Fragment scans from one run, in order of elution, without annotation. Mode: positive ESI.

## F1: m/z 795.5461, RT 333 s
mass=133.9167;height=14  mass=220.9175;height=11  mass=298.9144;height=13  mass=319.1920;height=16  mass=359.1325;height=12  mass=360.0119;height=10  mass=371.0049;height=12  mass=401.3470;height=12  mass=405.8293;height=10  mass=429.0801;height=12  mass=447.3115;height=13  mass=476.0904;height=10  mass=521.1180;height=11  mass=527.0963;height=12  mass=536.7729;height=17  mass=537.4003;height=8  mass=538.3959;height=8  mass=539.1088;height=8  mass=548.8481;height=8  mass=579.0293;height=12  mass=588.6912;height=9  mass=597.2456;height=17  mass=598.0777;height=6  mass=601.5240;height=7  mass=610.1167;height=15  mass=615.2552;height=12  mass=618.4041;height=12  mass=627.0214;height=11  mass=651.9854;height=10  mass=674.5853;height=8  mass=719.1510;height=14  mass=782.9894;height=9  mass=786.8427;height=16  mass=788.0379;height=11  mass=795.5419;height=100

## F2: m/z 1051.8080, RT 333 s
mass=129.0533;height=12  mass=147.9815;height=6  mass=158.9621;height=9  mass=276.8494;height=11  mass=285.1267;height=7  mass=382.0659;height=6  mass=422.9836;height=6  mass=435.7935;height=7  mass=436.9036;height=6  mass=504.9431;height=9  mass=527.1008;height=15  mass=531.3224;height=5  mass=534.6539;height=7  mass=537.2803;height=5  mass=537.3953;height=100  mass=537.4833;height=7  mass=538.3954;height=43  mass=539.3914;height=20  mass=540.3950;height=9  mass=541.6027;height=7  mass=549.7157;height=5  mass=554.3782;height=7  mass=565.8008;height=9  mass=570.6069;height=9  mass=640.2833;height=12  mass=687.6962;height=8  mass=696.2408;height=13  mass=709.7186;height=9  mass=714.7330;height=7  mass=724.6860;height=7  mass=765.0155;height=6  mass=771.4645;height=5  mass=786.5021;height=4  mass=787.6636;height=5  mass=847.7390;height=5  mass=908.5396;height=6

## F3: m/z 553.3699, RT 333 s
mass=149.0925;height=57  mass=156.0770;height=57  mass=162.2133;height=30  mass=165.9380;height=53  mass=191.1038;height=66  mass=195.9993;height=36  mass=204.0924;height=42  mass=218.0690;height=55  mass=223.1715;height=55  mass=229.8182;height=15  mass=243.0379;height=36  mass=257.0388;height=41  mass=260.0824;height=22  mass=260.1562;height=38  mass=279.2190;height=46  mass=280.0222;height=47  mass=281.0212;height=68  mass=297.0397;height=100  mass=303.1863;height=20  mass=309.0475;height=49  mass=315.0981;height=54  mass=318.9930;height=32  mass=321.1615;height=62  mass=351.0913;height=55  mass=351.2142;height=14  mass=351.8075;height=41  mass=366.1520;height=34  mass=377.0946;height=53  mass=380.1107;height=7  mass=394.8422;height=66  mass=404.3391;height=73  mass=410.4172;height=64  mass=542.8958;height=35  mass=550.3365;height=38  mass=551.2755;height=39  mass=551.4109;height=28

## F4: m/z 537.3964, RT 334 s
mass=94.0322;height=13  mass=119.0877;height=14  mass=129.0511;height=10  mass=130.0161;height=15  mass=130.0774;height=11  mass=130.8503;height=14  mass=159.1178;height=12  mass=165.0567;height=11  mass=177.1169;height=10  mass=177.1619;height=12  mass=183.0785;height=9  mass=189.9362;height=10  mass=195.0726;height=9  mass=207.0231;height=11  mass=215.9901;height=11  mass=222.8506;height=9  mass=223.8977;height=12  mass=247.1730;height=12  mass=250.9076;height=13  mass=263.9421;height=10  mass=275.1664;height=14  mass=293.1749;height=9  mass=303.1552;height=10  mass=311.1781;height=11  mass=318.8473;height=9  mass=326.8652;height=10  mass=340.1792;height=10  mass=350.1594;height=12  mass=359.2457;height=9  mass=370.2041;height=10  mass=374.8216;height=12  mass=431.2598;height=11  mass=436.9785;height=9  mass=440.7353;height=9  mass=469.7537;height=10  mass=537.3921;height=100

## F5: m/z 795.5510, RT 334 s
mass=123.0250;height=13  mass=269.1183;height=16  mass=277.1012;height=17  mass=279.1592;height=20  mass=303.1517;height=13  mass=323.9283;height=14  mass=328.8474;height=13  mass=343.1445;height=17  mass=415.7083;height=19  mass=424.9713;height=18  mass=449.4863;height=18  mass=452.1910;height=16  mass=453.8983;height=14  mass=462.0851;height=13  mass=463.1339;height=15  mass=467.3712;height=17  mass=472.0256;height=16  mass=488.0687;height=17  mass=518.3457;height=26  mass=537.1097;height=12  mass=565.7583;height=14  mass=586.2841;height=15  mass=601.2606;height=21  mass=616.3568;height=15  mass=617.1970;height=13  mass=626.8271;height=16  mass=644.3997;height=14  mass=648.8738;height=16  mass=665.8001;height=13  mass=712.8506;height=18  mass=754.4659;height=16  mass=771.8572;height=15  mass=787.9431;height=14  mass=793.2597;height=15  mass=793.5120;height=12  mass=795.5460;height=100

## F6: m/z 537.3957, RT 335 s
mass=102.0877;height=21  mass=115.9654;height=27  mass=145.0231;height=23  mass=152.9989;height=30  mass=156.9434;height=17  mass=163.0482;height=29  mass=164.9957;height=23  mass=176.8837;height=17  mass=187.0368;height=20  mass=204.0837;height=28  mass=212.1054;height=30  mass=215.9373;height=18  mass=238.9592;height=26  mass=256.1746;height=20  mass=265.9407;height=17  mass=285.1601;height=23  mass=289.1400;height=17  mass=312.8372;height=21  mass=314.2047;height=20  mass=318.9287;height=30  mass=321.9893;height=21  mass=323.1261;height=36  mass=324.1466;height=20  mass=340.8510;height=22  mass=378.8821;height=25  mass=386.8932;height=21  mass=403.2669;height=26  mass=404.4989;height=26  mass=405.0154;height=20  mass=408.0011;height=18  mass=437.2236;height=27  mass=447.7322;height=14  mass=460.8148;height=26  mass=507.7599;height=19  mass=531.7855;height=23  mass=537.3929;height=100

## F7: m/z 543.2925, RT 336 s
mass=95.0404;height=38  mass=136.0742;height=43  mass=137.0557;height=43  mass=137.0953;height=32  mass=149.1289;height=27  mass=158.9093;height=49  mass=159.1126;height=31  mass=163.1067;height=34  mass=165.0661;height=100  mass=166.0713;height=39  mass=170.0499;height=26  mass=177.1326;height=22  mass=184.0842;height=49  mass=187.1470;height=31  mass=188.0753;height=36  mass=213.1618;height=40  mass=229.1517;height=40  mass=230.1712;height=41  mass=234.1561;height=34  mass=267.9993;height=39  mass=275.1628;height=38  mass=285.8765;height=33  mass=290.3393;height=37  mass=293.1831;height=27  mass=312.1230;height=23  mass=314.2117;height=29  mass=318.2166;height=28  mass=319.1278;height=32  mass=322.8614;height=22  mass=336.0287;height=36  mass=342.2040;height=31  mass=343.2364;height=40  mass=378.2005;height=24  mass=404.8432;height=37  mass=540.3997;height=32  mass=540.5374;height=36

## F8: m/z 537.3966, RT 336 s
mass=139.0176;height=12  mass=148.1049;height=11  mass=150.9818;height=14  mass=153.0013;height=13  mass=176.9154;height=13  mass=179.0184;height=12  mass=180.1867;height=12  mass=197.0036;height=11  mass=217.9806;height=13  mass=219.8920;height=14  mass=221.9213;height=15  mass=228.8957;height=13  mass=229.9388;height=14  mass=247.8773;height=16  mass=268.0645;height=13  mass=280.9008;height=14  mass=284.9954;height=16  mass=292.0340;height=14  mass=305.0916;height=11  mass=309.8625;height=11  mass=317.0688;height=12  mass=323.8707;height=14  mass=369.2087;height=12  mass=371.2883;height=13  mass=375.6771;height=13  mass=390.2752;height=16  mass=409.0671;height=11  mass=423.0651;height=12  mass=431.7514;height=12  mass=431.8465;height=12  mass=459.9008;height=12  mass=507.5042;height=19  mass=527.3563;height=16  mass=535.1414;height=12  mass=535.3531;height=13  mass=537.3930;height=100

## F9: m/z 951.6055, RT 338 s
mass=190.2026;height=11  mass=219.0697;height=10  mass=243.1221;height=11  mass=258.2723;height=10  mass=263.0216;height=12  mass=291.1442;height=10  mass=367.2654;height=15  mass=369.2057;height=12  mass=392.3195;height=11  mass=406.9694;height=10  mass=410.8291;height=13  mass=414.8854;height=10  mass=435.2209;height=14  mass=437.1896;height=100  mass=437.2657;height=10  mass=438.1406;height=17  mass=438.1964;height=53  mass=438.3133;height=21  mass=439.3178;height=10  mass=453.1698;height=12  mass=536.8152;height=10  mass=537.3934;height=100  mass=538.3985;height=61  mass=538.6429;height=10  mass=539.3824;height=13  mass=540.4089;height=13  mass=559.3575;height=10  mass=572.1015;height=12  mass=580.1322;height=14  mass=631.3057;height=11  mass=638.8193;height=11  mass=742.6228;height=13  mass=758.0300;height=12  mass=789.3246;height=12  mass=826.5309;height=10  mass=882.6191;height=10

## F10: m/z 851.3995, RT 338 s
mass=112.9844;height=16  mass=236.9487;height=17  mass=263.7549;height=14  mass=287.1270;height=23  mass=329.1799;height=19  mass=339.2148;height=18  mass=341.9550;height=14  mass=416.1594;height=16  mass=420.9480;height=15  mass=424.9020;height=23  mass=437.1993;height=100  mass=438.2014;height=22  mass=438.3018;height=16  mass=439.1911;height=20  mass=452.8055;height=16  mass=456.9614;height=14  mass=465.1841;height=11  mass=466.2235;height=20  mass=524.8238;height=21  mass=537.4064;height=44  mass=539.4008;height=16  mass=559.4235;height=15  mass=563.9566;height=16  mass=583.9785;height=15  mass=594.1568;height=12  mass=617.3362;height=16  mass=668.3352;height=20  mass=677.8365;height=18  mass=678.6451;height=15  mass=693.9748;height=19  mass=694.0849;height=18  mass=736.3605;height=13  mass=787.5082;height=18  mass=807.9951;height=15  mass=808.9946;height=15  mass=837.3237;height=13

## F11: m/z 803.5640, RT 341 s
mass=289.1542;height=5  mass=360.8541;height=4  mass=369.1895;height=3  mass=382.0265;height=4  mass=437.1985;height=4  mass=463.3517;height=3  mass=537.3920;height=100  mass=538.3972;height=26  mass=538.6533;height=3  mass=539.4019;height=11  mass=540.4019;height=7

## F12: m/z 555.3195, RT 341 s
mass=143.8342;height=20  mass=161.0567;height=15  mass=167.8612;height=10  mass=177.0319;height=10  mass=178.0317;height=12  mass=194.9861;height=12  mass=205.0572;height=17  mass=207.1173;height=12  mass=217.1028;height=15  mass=233.0942;height=11  mass=234.0969;height=18  mass=251.0996;height=18  mass=251.2983;height=14  mass=273.8337;height=13  mass=280.0162;height=17  mass=289.1539;height=100  mass=290.1571;height=10  mass=290.2137;height=14  mass=291.1740;height=13  mass=292.2245;height=17  mass=296.9695;height=10  mass=297.0349;height=14  mass=297.0656;height=19  mass=298.0303;height=12  mass=307.1607;height=14  mass=308.1624;height=12  mass=313.1822;height=14  mass=328.8830;height=11  mass=331.9256;height=12  mass=337.1094;height=12  mass=351.0907;height=11  mass=372.8815;height=15  mass=420.1714;height=15  mass=443.1071;height=10  mass=462.9662;height=11  mass=553.3985;height=12

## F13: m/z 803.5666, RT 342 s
mass=135.0036;height=9  mass=192.9377;height=10  mass=261.1425;height=10  mass=288.9131;height=9  mass=289.1568;height=13  mass=316.1090;height=10  mass=320.2558;height=8  mass=347.3638;height=9  mass=369.1971;height=10  mass=385.1763;height=7  mass=416.8245;height=9  mass=437.2443;height=7  mass=464.9984;height=10  mass=479.9585;height=9  mass=488.8526;height=9  mass=489.4101;height=8  mass=494.8985;height=8  mass=510.9445;height=7  mass=536.1454;height=8  mass=536.5602;height=10  mass=537.3213;height=9  mass=537.3881;height=100  mass=538.3993;height=57  mass=539.3282;height=10  mass=539.3906;height=10  mass=540.3730;height=7  mass=540.4076;height=9  mass=540.8473;height=9  mass=541.4029;height=10  mass=578.7988;height=7  mass=589.5698;height=12  mass=657.9188;height=10  mass=669.8318;height=8  mass=691.7256;height=8  mass=719.3583;height=11  mass=765.8130;height=7

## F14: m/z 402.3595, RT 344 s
mass=117.0675;height=12  mass=144.9104;height=8  mass=164.1046;height=15  mass=170.9673;height=14  mass=180.9649;height=16  mass=193.9314;height=15  mass=215.1190;height=16  mass=230.9539;height=19  mass=232.8634;height=14  mass=254.0635;height=17  mass=257.8944;height=21  mass=271.8874;height=16  mass=283.2632;height=100  mass=283.7736;height=17  mass=284.2671;height=43  mass=285.7047;height=6  mass=292.0952;height=11  mass=315.1013;height=11  mass=345.8778;height=10  mass=346.8335;height=18  mass=386.2278;height=11  mass=402.3599;height=10

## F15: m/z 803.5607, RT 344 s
mass=128.9582;height=14  mass=158.9620;height=14  mass=234.0890;height=10  mass=234.8510;height=11  mass=237.9080;height=11  mass=258.8990;height=11  mass=271.1560;height=11  mass=279.8443;height=14  mass=290.1323;height=13  mass=290.2069;height=13  mass=300.7199;height=12  mass=322.1964;height=11  mass=325.3480;height=10  mass=366.3077;height=13  mass=369.2086;height=11  mass=401.1711;height=9  mass=439.7116;height=10  mass=474.4323;height=9  mass=486.3941;height=12  mass=496.7865;height=11  mass=510.7690;height=13  mass=518.1184;height=10  mass=531.4686;height=14  mass=533.4573;height=9  mass=536.1592;height=17  mass=537.3933;height=100  mass=538.3986;height=64  mass=579.1388;height=9  mass=584.7180;height=11  mass=594.7650;height=13  mass=601.1620;height=12  mass=637.6813;height=13  mass=646.0064;height=10  mass=678.8456;height=14  mass=801.4838;height=11  mass=801.5205;height=28

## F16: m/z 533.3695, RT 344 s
mass=139.8943;height=67  mass=145.0350;height=71  mass=165.0979;height=90  mass=216.9826;height=100  mass=226.9424;height=83  mass=239.0052;height=96  mass=258.8830;height=87  mass=266.3335;height=42  mass=280.9141;height=98  mass=289.1534;height=65  mass=290.1628;height=71  mass=340.8913;height=50  mass=356.1660;height=98  mass=369.1856;height=46  mass=372.8892;height=63  mass=374.8943;height=88  mass=385.1841;height=88  mass=388.8609;height=88  mass=395.8706;height=67  mass=403.1668;height=85  mass=408.4473;height=29  mass=408.8134;height=75  mass=418.4393;height=38  mass=418.8058;height=21  mass=418.9402;height=65  mass=420.4612;height=33  mass=425.0938;height=27  mass=458.9237;height=88  mass=471.1734;height=54  mass=493.3721;height=69  mass=497.0705;height=37  mass=530.8906;height=48  mass=531.3952;height=75

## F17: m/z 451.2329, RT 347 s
mass=156.8089;height=15  mass=209.0325;height=12  mass=215.9462;height=23  mass=234.0193;height=27  mass=235.9475;height=14  mass=270.1020;height=36  mass=282.2036;height=13  mass=283.0033;height=30  mass=290.8620;height=39  mass=311.9299;height=26  mass=317.8777;height=27  mass=323.2229;height=25  mass=327.1675;height=32  mass=335.1065;height=31  mass=359.2419;height=18  mass=367.1734;height=26  mass=377.1989;height=19  mass=377.9415;height=33  mass=380.1425;height=41  mass=394.1582;height=29  mass=405.1559;height=26  mass=409.1721;height=23  mass=422.1816;height=26  mass=426.2195;height=35  mass=430.5284;height=7  mass=444.1599;height=26  mass=449.2668;height=23  mass=449.3639;height=18  mass=451.2288;height=100

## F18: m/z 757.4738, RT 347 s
mass=140.0781;height=11  mass=142.9264;height=13  mass=187.0805;height=10  mass=226.9577;height=11  mass=232.1020;height=12  mass=244.0412;height=8  mass=261.1042;height=11  mass=262.1053;height=12  mass=315.1723;height=8  mass=332.0892;height=12  mass=356.9105;height=12  mass=358.7441;height=8  mass=405.1399;height=9  mass=406.2303;height=12  mass=436.2090;height=9  mass=445.8267;height=10  mass=474.8101;height=9  mass=479.2528;height=9  mass=494.2794;height=10  mass=505.4576;height=14  mass=506.7919;height=9  mass=507.2849;height=10  mass=537.3794;height=10  mass=537.3975;height=9  mass=538.0002;height=10  mass=538.3973;height=10  mass=539.4046;height=8  mass=556.4045;height=11  mass=560.9962;height=9  mass=578.7372;height=8  mass=665.7589;height=8  mass=686.8717;height=8  mass=703.1694;height=14  mass=709.9413;height=9  mass=754.6461;height=12  mass=757.4652;height=100

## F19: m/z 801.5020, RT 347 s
mass=168.0600;height=16  mass=196.9842;height=25  mass=242.9262;height=15  mass=244.9406;height=17  mass=263.0180;height=16  mass=282.1768;height=19  mass=291.1846;height=18  mass=299.8856;height=22  mass=329.1541;height=19  mass=329.2625;height=18  mass=329.9961;height=15  mass=339.2510;height=11  mass=360.8734;height=14  mass=373.8741;height=16  mass=380.8336;height=20  mass=415.0105;height=11  mass=457.4118;height=19  mass=505.0549;height=23  mass=514.7854;height=16  mass=520.8727;height=16  mass=537.3845;height=100  mass=538.3983;height=18  mass=539.3815;height=15  mass=539.4139;height=10  mass=542.4135;height=11  mass=543.8282;height=11  mass=552.1590;height=12  mass=569.1814;height=15  mass=589.4689;height=20  mass=604.0210;height=19  mass=618.2061;height=15  mass=669.4102;height=11  mass=789.7541;height=15  mass=797.5593;height=10  mass=799.5167;height=15  mass=801.4912;height=51

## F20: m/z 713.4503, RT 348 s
mass=132.0761;height=58  mass=173.0559;height=100  mass=184.1478;height=80  mass=216.1358;height=66  mass=228.0272;height=62  mass=230.1815;height=62  mass=271.2180;height=72  mass=274.1896;height=72  mass=296.2694;height=92  mass=307.1535;height=88  mass=339.8748;height=88  mass=366.9480;height=70  mass=367.2111;height=56  mass=371.2503;height=82  mass=382.0788;height=64  mass=403.0351;height=72  mass=407.2805;height=76  mass=412.9258;height=98  mass=457.2604;height=92  mass=465.3966;height=76  mass=471.9728;height=92  mass=501.9670;height=72  mass=508.7284;height=80  mass=522.6099;height=84  mass=525.0838;height=68  mass=529.3894;height=98  mass=531.3698;height=60  mass=570.8698;height=62  mass=605.6418;height=70  mass=609.4345;height=74  mass=621.3102;height=56  mass=623.7289;height=60  mass=643.9398;height=68  mass=648.2354;height=76  mass=710.9199;height=64  mass=711.6578;height=88

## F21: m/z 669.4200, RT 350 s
mass=126.0946;height=33  mass=190.0672;height=28  mass=216.1446;height=28  mass=243.8636;height=34  mass=245.0525;height=25  mass=246.1600;height=29  mass=248.1534;height=31  mass=258.2029;height=25  mass=259.1730;height=27  mass=267.0512;height=33  mass=268.1909;height=25  mass=271.2214;height=25  mass=283.2185;height=28  mass=288.2083;height=29  mass=293.8282;height=30  mass=307.1362;height=27  mass=309.2399;height=36  mass=309.2749;height=28  mass=322.3023;height=28  mass=324.9989;height=30  mass=331.2440;height=28  mass=337.2378;height=25  mass=368.0700;height=25  mass=385.1200;height=37  mass=407.2776;height=37  mass=414.2619;height=37  mass=419.3174;height=28  mass=422.0079;height=34  mass=424.2271;height=25  mass=434.0494;height=27  mass=445.9998;height=25  mass=503.1364;height=28  mass=528.1035;height=32  mass=537.5148;height=100  mass=544.6860;height=34  mass=553.4503;height=27

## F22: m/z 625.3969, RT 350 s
mass=127.0665;height=58  mass=134.0117;height=51  mass=171.1030;height=71  mass=184.9646;height=55  mass=198.1147;height=72  mass=199.1352;height=71  mass=228.1806;height=51  mass=232.1548;height=67  mass=233.0656;height=51  mass=244.1777;height=100  mass=246.1787;height=59  mass=247.1698;height=55  mass=266.1736;height=61  mass=268.0182;height=55  mass=271.1558;height=75  mass=271.2165;height=62  mass=272.9287;height=52  mass=282.1341;height=68  mass=287.2156;height=62  mass=303.2100;height=59  mass=327.1772;height=62  mass=328.1284;height=61  mass=353.2108;height=58  mass=357.2476;height=55  mass=376.2841;height=58  mass=391.2797;height=65  mass=434.1365;height=64  mass=521.3322;height=55  mass=523.2429;height=59  mass=553.4286;height=64  mass=603.9972;height=52  mass=620.8144;height=68  mass=622.4473;height=56  mass=623.4888;height=52  mass=623.5640;height=61  mass=623.6149;height=58

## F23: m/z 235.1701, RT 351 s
mass=48.0127;height=24  mass=91.0549;height=16  mass=95.0521;height=11  mass=98.9866;height=19  mass=105.0650;height=16  mass=107.0467;height=44  mass=108.0713;height=19  mass=115.0521;height=13  mass=121.0987;height=19  mass=122.0930;height=17  mass=123.0364;height=20  mass=123.0537;height=16  mass=133.0635;height=19  mass=133.0957;height=14  mass=133.8936;height=21  mass=135.0828;height=25  mass=142.0094;height=19  mass=147.0741;height=20  mass=147.1196;height=16  mass=151.0407;height=14  mass=153.0729;height=18  mass=154.0743;height=13  mass=161.0594;height=19  mass=161.0897;height=19  mass=163.0798;height=25  mass=175.0699;height=14  mass=177.0904;height=9  mass=179.1071;height=100  mass=180.1108;height=11  mass=188.0646;height=11  mass=188.0864;height=15  mass=203.1183;height=15  mass=214.9179;height=15  mass=215.0697;height=11  mass=216.9360;height=18  mass=219.1346;height=21

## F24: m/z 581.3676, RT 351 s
mass=95.0443;height=5  mass=127.0309;height=5  mass=133.0635;height=5  mass=135.0430;height=7  mass=171.0571;height=5  mass=181.0777;height=6  mass=183.0758;height=6  mass=187.1377;height=5  mass=194.0675;height=5  mass=202.0842;height=5  mass=203.0899;height=5  mass=215.0872;height=6  mass=228.9501;height=6  mass=230.1151;height=7  mass=244.1252;height=6  mass=249.0635;height=5  mass=259.1396;height=7  mass=267.2214;height=6  mass=268.2244;height=5  mass=271.1465;height=6  mass=287.1472;height=5  mass=299.0797;height=5  mass=316.1448;height=5  mass=325.1689;height=6  mass=348.1622;height=5  mass=392.8120;height=5  mass=412.0034;height=5  mass=442.8438;height=6  mass=444.0173;height=5  mass=460.4179;height=5  mass=466.1457;height=5  mass=469.2189;height=5  mass=480.8534;height=5  mass=489.5076;height=5  mass=507.3209;height=5  mass=581.3660;height=100

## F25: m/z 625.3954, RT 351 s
mass=127.0354;height=16  mass=161.9726;height=17  mass=176.9421;height=14  mass=199.0877;height=12  mass=213.0022;height=13  mass=244.0755;height=14  mass=252.8661;height=13  mass=267.1238;height=13  mass=268.9812;height=12  mass=274.1438;height=15  mass=279.1193;height=18  mass=287.1469;height=17  mass=290.1259;height=19  mass=307.1675;height=19  mass=319.0357;height=15  mass=337.1428;height=14  mass=339.2548;height=11  mass=354.1672;height=12  mass=361.2101;height=13  mass=373.1511;height=13  mass=375.1983;height=12  mass=376.1985;height=11  mass=387.1794;height=15  mass=401.2394;height=13  mass=403.1634;height=17  mass=405.2121;height=14  mass=412.2458;height=14  mass=415.3229;height=14  mass=458.0933;height=13  mass=519.0846;height=12  mass=537.3932;height=13  mass=549.1559;height=15  mass=553.9238;height=14  mass=595.8699;height=12  mass=623.4332;height=13  mass=625.3863;height=100

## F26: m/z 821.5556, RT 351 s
mass=537.3912;height=100  mass=538.3978;height=47  mass=539.4024;height=13

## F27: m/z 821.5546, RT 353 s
mass=537.3914;height=100  mass=538.3968;height=42  mass=539.3877;height=14  mass=540.3957;height=4

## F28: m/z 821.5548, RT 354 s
mass=133.9834;height=6  mass=158.9621;height=6  mass=259.8609;height=9  mass=304.8519;height=7  mass=307.1758;height=8  mass=329.1143;height=9  mass=332.6515;height=7  mass=342.9673;height=6  mass=350.8821;height=8  mass=351.1581;height=8  mass=352.1360;height=6  mass=357.1435;height=6  mass=368.8571;height=6  mass=378.8396;height=7  mass=387.1714;height=6  mass=388.7630;height=7  mass=407.9208;height=6  mass=461.9564;height=8  mass=493.3415;height=8  mass=505.1173;height=7  mass=533.4163;height=6  mass=536.7543;height=7  mass=537.0172;height=7  mass=537.3939;height=100  mass=538.2448;height=7  mass=538.3936;height=36  mass=539.3937;height=15  mass=541.1022;height=10  mass=600.2357;height=7  mass=603.7371;height=7  mass=607.7883;height=7  mass=653.3223;height=8  mass=656.1438;height=6  mass=709.3631;height=6  mass=763.5240;height=7  mass=777.4684;height=6

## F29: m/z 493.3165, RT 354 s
mass=53.0451;height=79  mass=127.0353;height=96  mass=157.0457;height=83  mass=171.0573;height=69  mass=223.0406;height=33  mass=243.1216;height=52  mass=251.0556;height=85  mass=252.8628;height=79  mass=259.1074;height=100  mass=260.1208;height=62  mass=270.9858;height=27  mass=271.3103;height=67  mass=286.9275;height=85  mass=288.0006;height=63  mass=314.8472;height=62  mass=329.3093;height=58  mass=357.1699;height=44  mass=374.1203;height=85  mass=381.1792;height=69  mass=386.1068;height=81  mass=396.9964;height=69  mass=419.1744;height=67  mass=441.8849;height=52  mass=446.2553;height=67  mass=448.0145;height=71  mass=448.1451;height=56  mass=456.2333;height=69  mass=486.7501;height=40  mass=488.2706;height=54  mass=491.1909;height=88  mass=491.3100;height=63

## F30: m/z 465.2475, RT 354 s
mass=105.0694;height=43  mass=143.0739;height=51  mass=173.1212;height=35  mass=185.1336;height=38  mass=194.9140;height=52  mass=197.9238;height=51  mass=234.8694;height=40  mass=238.0095;height=16  mass=244.8627;height=47  mass=254.9751;height=25  mass=266.1389;height=50  mass=275.1992;height=25  mass=287.9803;height=57  mass=290.1257;height=19  mass=302.9955;height=19  mass=321.0722;height=43  mass=343.9264;height=33  mass=346.1965;height=43  mass=351.1282;height=30  mass=353.1563;height=32  mass=364.8657;height=35  mass=372.1557;height=30  mass=373.3085;height=27  mass=383.1448;height=44  mass=384.1616;height=33  mass=385.0711;height=34  mass=401.1707;height=30  mass=426.9593;height=50  mass=435.5108;height=25  mass=438.1940;height=40  mass=445.6500;height=77  mass=465.2459;height=100

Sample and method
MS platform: maXis
Sample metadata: extract: methanol; run type: standard; dose: 10 µM
Title: NIH Pharmacologically Active Library
